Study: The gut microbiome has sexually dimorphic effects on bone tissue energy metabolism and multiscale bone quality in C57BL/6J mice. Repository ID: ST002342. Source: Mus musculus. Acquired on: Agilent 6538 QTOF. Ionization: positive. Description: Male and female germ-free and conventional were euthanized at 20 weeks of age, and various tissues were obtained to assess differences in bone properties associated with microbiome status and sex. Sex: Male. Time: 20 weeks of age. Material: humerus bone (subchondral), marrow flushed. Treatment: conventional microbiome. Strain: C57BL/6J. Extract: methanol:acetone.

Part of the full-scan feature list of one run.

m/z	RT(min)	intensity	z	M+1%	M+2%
606.389	3.50	1.3e4	-	-	-
596.826	3.50	1.2e4	2	54	-
467.182	3.52	3.8e4	1	20	-
604.318	3.52	1.8e4	2	62	-
103.952	3.54	1.3e5	-	-	-
580.315	3.54	1.1e4	2	67	-
105.951	3.57	6.5e4	-	-	-
451.205	3.57	3.5e4	1	25	-
242.922	3.57	2.9e4	-	-	-
644.373	3.57	2.2e4	2	70	-
453.164	3.57	2.0e4	-	-	-
636.891	3.57	1.7e4	2	55	-
572.325	3.57	1.7e4	2	62	-
258.896	3.57	1.3e4	-	-	-
564.349	3.57	9.9e3	-	-	-
585.277	3.59	2.3e5	1	26	13
226.948	3.59	2.6e4	-	-	-
658.888	3.59	1.9e4	-	-	-
574.315	3.61	3.7e4	2	61	-
137.110	3.61	1.4e4	-	-	-
583.301	3.61	1.1e4	-	-	-
122.095	3.64	3.6e5	-	-	-
569.309	3.64	1.7e5	1	28	7
650.399	3.64	3.1e4	2	77	-
566.325	3.64	3.0e4	2	57	-
150.123	3.64	2.5e4	-	-	-
642.415	3.64	2.2e4	2	61	-
232.891	3.64	1.5e4	-	-	-
216.918	3.64	1.5e4	-	-	-
121.086	3.64	1.2e4	-	-	-
495.231	3.64	1.2e4	-	-	-
511.209	3.64	1.0e4	-	-	-
365.100	3.64	9.2e3	-	-	-
214.136	3.66	1.2e5	1	11	-
628.903	3.68	9.6e3	-	-	-
672.410	3.70	1.8e4	-	-	-
104.104	3.75	5.1e6	1	5	-
112.895	3.75	1.1e5	-	-	-
114.891	3.75	5.6e4	-	-	-
104.403	3.75	9.7e3	-	-	-
162.145	3.77	3.2e4	-	-	-
104.381	3.77	1.1e4	-	-	-
596.325	3.82	2.3e4	2	65	-
588.343	3.82	1.2e4	-	-	-
112.046	3.84	2.6e4	-	-	-
282.043	3.84	1.9e4	-	-	-
266.068	3.84	1.5e4	-	-	-
604.318	3.84	1.3e4	2	59	-
672.419	3.86	2.6e4	2	83	-
680.406	3.86	2.4e4	2	72	-
664.426	3.86	1.1e4	-	-	-
206.170	3.88	1.7e5	1	12	-
629.305	3.88	1.2e5	1	28	-
613.328	3.88	6.4e4	1	30	9
250.196	3.91	1.4e5	1	14	-
272.178	3.91	1.9e4	-	-	-
658.398	3.93	2.3e4	2	56	-
666.391	3.93	2.2e4	2	65	-
264.839	3.93	1.0e4	-	-	-
666.884	3.95	1.4e4	2	76	-
248.866	3.98	1.2e4	-	-	-
618.343	4.02	2.3e4	2	67	-
316.206	4.02	2.3e4	-	-	-
626.324	4.02	2.0e4	2	75	-
192.010	4.02	1.9e4	-	-	-
610.352	4.02	1.0e4	2	63	-
702.417	4.07	3.3e4	2	67	-
694.430	4.07	2.8e4	2	55	-
132.075	4.09	4.7e4	-	-	-
294.221	4.09	2.3e4	-	-	-
316.974	4.09	1.7e4	-	-	-
169.983	4.11	1.0e5	-	-	-
185.958	4.11	8.9e4	-	-	-
332.953	4.11	3.1e4	-	-	-
148.000	4.11	2.7e4	-	-	-
348.923	4.11	2.3e4	-	-	-
187.955	4.11	1.1e4	-	-	-
495.920	4.11	9.3e3	-	-	-
463.970	4.11	9.1e3	-	-	-
673.330	4.13	1.1e5	1	32	15
657.354	4.13	3.9e4	1	35	-
688.403	4.13	2.8e4	2	78	-
126.019	4.13	2.3e4	-	-	-
680.415	4.13	2.3e4	2	74	-
400.939	4.13	9.0e3	-	-	-
640.354	4.20	1.6e4	2	68	-
648.343	4.23	2.1e4	2	76	-
103.952	4.25	1.1e5	-	-	-
242.922	4.25	1.1e4	-	-	-
136.110	4.27	6.7e4	-	-	-
724.431	4.27	4.2e4	2	75	-
167.152	4.27	2.7e4	-	-	-
716.441	4.27	2.3e4	2	66	-
122.923	4.29	2.8e4	-	-	-
710.412	4.34	3.4e4	2	88	-
321.928	4.34	1.4e4	-	-	-
102.127	4.36	2.5e5	1	8	-
201.928	4.36	8.8e4	-	-	-
702.426	4.36	1.7e4	2	77	-
337.902	4.36	1.4e4	-	-	-
